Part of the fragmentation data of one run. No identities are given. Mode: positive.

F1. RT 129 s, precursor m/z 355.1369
peak_list <- data.frame(masses = c(63.0044, 80.0330, 90.9019, 125.0857, 161.1662, 355.1365),
  heights = c(11, 11, 13, 11, 11, 1000))

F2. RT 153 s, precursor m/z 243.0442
peak_list <- data.frame(masses = c(81.0701, 141.0346, 179.0018, 197.0128, 198.0163, 215.0230, 220.0281),
  heights = c(55, 43, 192, 1000, 85, 409, 60))

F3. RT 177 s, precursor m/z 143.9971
peak_list <- data.frame(masses = c(56.9653, 70.0129, 79.0181, 81.0145, 84.9598, 88.0232, 102.9704, 120.9812, 122.0195),
  heights = c(140, 123, 1000, 85, 615, 586, 127, 54, 77))

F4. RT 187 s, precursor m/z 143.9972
peak_list <- data.frame(masses = c(56.9653, 70.0129, 79.0181, 81.0145, 84.9598, 88.0232, 90.0196, 99.0442, 102.9704, 120.9811, 122.0195),
  heights = c(140, 146, 1000, 89, 528, 629, 54, 41, 111, 53, 81))

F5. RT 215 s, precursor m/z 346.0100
peak_list <- data.frame(masses = c(70.0654, 71.9296, 72.9374, 80.9481, 88.0760, 90.9477, 112.0997, 113.1030, 114.9354, 116.9511, 132.9461, 174.0088, 302.0192, 346.0103),
  heights = c(233, 56, 65, 151, 42, 61, 1000, 142, 50, 77, 50, 59, 272, 52))

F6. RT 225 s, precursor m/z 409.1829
peak_list <- data.frame(masses = c(50.0477, 55.9209, 78.0927, 80.9480, 82.9448, 90.9766, 100.9729, 105.0963, 197.1940, 225.8389, 293.8178, 409.1832),
  heights = c(51, 55, 55, 159, 61, 104, 60, 59, 63, 66, 69, 1000))

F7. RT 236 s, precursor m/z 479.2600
peak_list <- data.frame(masses = c(51.9299, 89.1232, 138.8257, 160.0685, 198.9911, 207.8832, 226.2369, 242.8801, 277.8846, 282.8693, 479.2616),
  heights = c(32, 35, 42, 41, 40, 43, 43, 52, 42, 41, 1000))

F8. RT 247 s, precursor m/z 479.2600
peak_list <- data.frame(masses = c(140.0686, 174.9175, 246.0946, 273.3426, 316.2635, 351.3271, 479.2617),
  heights = c(54, 40, 44, 48, 979, 46, 1000))

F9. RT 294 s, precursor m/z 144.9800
peak_list <- data.frame(masses = c(59.0608, 62.9295, 81.0145, 85.0398, 86.0601, 100.0756, 100.1122, 103.9557, 121.9664, 123.9647, 144.9827),
  heights = c(42, 153, 87, 50, 41, 43, 147, 141, 1000, 44, 59))

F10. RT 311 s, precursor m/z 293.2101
peak_list <- data.frame(masses = c(57.0704, 67.0546, 69.0702, 81.0701, 95.0856, 107.0859, 109.1013, 121.1016, 123.0443, 123.1171, 133.1016, 147.1171, 275.2007, 293.2094),
  heights = c(134, 139, 85, 278, 262, 88, 165, 89, 90, 88, 72, 67, 349, 1000))

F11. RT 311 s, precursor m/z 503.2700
peak_list <- data.frame(masses = c(363.2897, 460.2518, 467.2979, 468.3014, 503.2730),
  heights = c(65, 71, 1000, 279, 137))

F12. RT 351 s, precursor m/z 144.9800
peak_list <- data.frame(masses = c(62.9294, 100.1122, 103.9557, 121.9664, 123.9649, 144.9825),
  heights = c(139, 85, 120, 1000, 47, 100))

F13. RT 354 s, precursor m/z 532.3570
peak_list <- data.frame(masses = c(57.0703, 81.0702, 102.9276, 263.0469, 319.1091, 327.2147, 344.9218, 375.1724, 376.1754, 398.3353, 431.2353, 432.2386, 487.2970, 532.3578),
  heights = c(367, 50, 53, 173, 391, 51, 49, 1000, 241, 54, 360, 81, 260, 93))

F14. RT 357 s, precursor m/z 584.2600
peak_list <- data.frame(masses = c(227.1180, 286.1313, 287.1348, 299.1392, 300.1425),
  heights = c(46, 210, 40, 1000, 118))

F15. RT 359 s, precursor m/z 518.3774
peak_list <- data.frame(masses = c(57.0704, 249.0677, 305.1301, 306.1336, 319.1099, 361.1930, 362.1963, 375.1718, 417.2554, 418.2586, 431.2343, 473.3180, 474.3210, 487.2966),
  heights = c(135, 139, 383, 76, 70, 1000, 315, 162, 522, 177, 122, 428, 187, 79))

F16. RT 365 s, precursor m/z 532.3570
peak_list <- data.frame(masses = c(57.0704, 263.0469, 319.1097, 375.1722, 375.2083, 376.1751, 431.2349, 431.2651, 432.2376, 487.2978, 488.3019, 492.4045, 532.3572),
  heights = c(219, 160, 392, 1000, 104, 196, 440, 49, 169, 292, 105, 49, 169))

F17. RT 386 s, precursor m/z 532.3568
peak_list <- data.frame(masses = c(57.0703, 263.0467, 319.1093, 320.1125, 375.1720, 376.1757, 431.2347, 432.2388, 487.2975, 488.3006, 532.3571),
  heights = c(211, 220, 454, 45, 1000, 164, 469, 158, 208, 95, 131))

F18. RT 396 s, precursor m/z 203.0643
peak_list <- data.frame(masses = c(85.1137, 120.1280, 121.0431, 126.0553, 135.0594, 138.0553, 162.1028, 163.0976, 176.0826, 186.1028, 187.0980, 193.8064, 201.2276, 203.0643),
  heights = c(20, 21, 31, 27, 27, 41, 54, 35, 23, 33, 26, 25, 24, 1000))

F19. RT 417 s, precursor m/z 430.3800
peak_list <- data.frame(masses = c(90.9768, 164.0834, 165.0914, 166.0944, 205.1227, 311.2943, 430.3805),
  heights = c(65, 488, 1000, 96, 118, 51, 615))

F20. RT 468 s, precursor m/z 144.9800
peak_list <- data.frame(masses = c(62.9294, 103.9557, 121.9664, 123.9647, 144.9825),
  heights = c(164, 134, 1000, 47, 66))

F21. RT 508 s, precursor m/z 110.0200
peak_list <- data.frame(masses = c(56.9653, 69.0450, 77.9990, 79.0181, 82.0654, 83.0605, 87.0041, 88.0044, 88.0232, 96.0094, 97.0096),
  heights = c(56, 45, 56, 85, 47, 45, 1000, 91, 82, 142, 48))

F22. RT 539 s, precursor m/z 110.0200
peak_list <- data.frame(masses = c(56.9653, 77.9990, 79.0181, 87.0042, 88.0043, 88.0232, 96.0094, 97.0096),
  heights = c(86, 61, 108, 1000, 111, 71, 152, 71))

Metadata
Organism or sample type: Mus musculus
Mass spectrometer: Q Exactive
Material: blood plasma
Time: 10 weeks
Project: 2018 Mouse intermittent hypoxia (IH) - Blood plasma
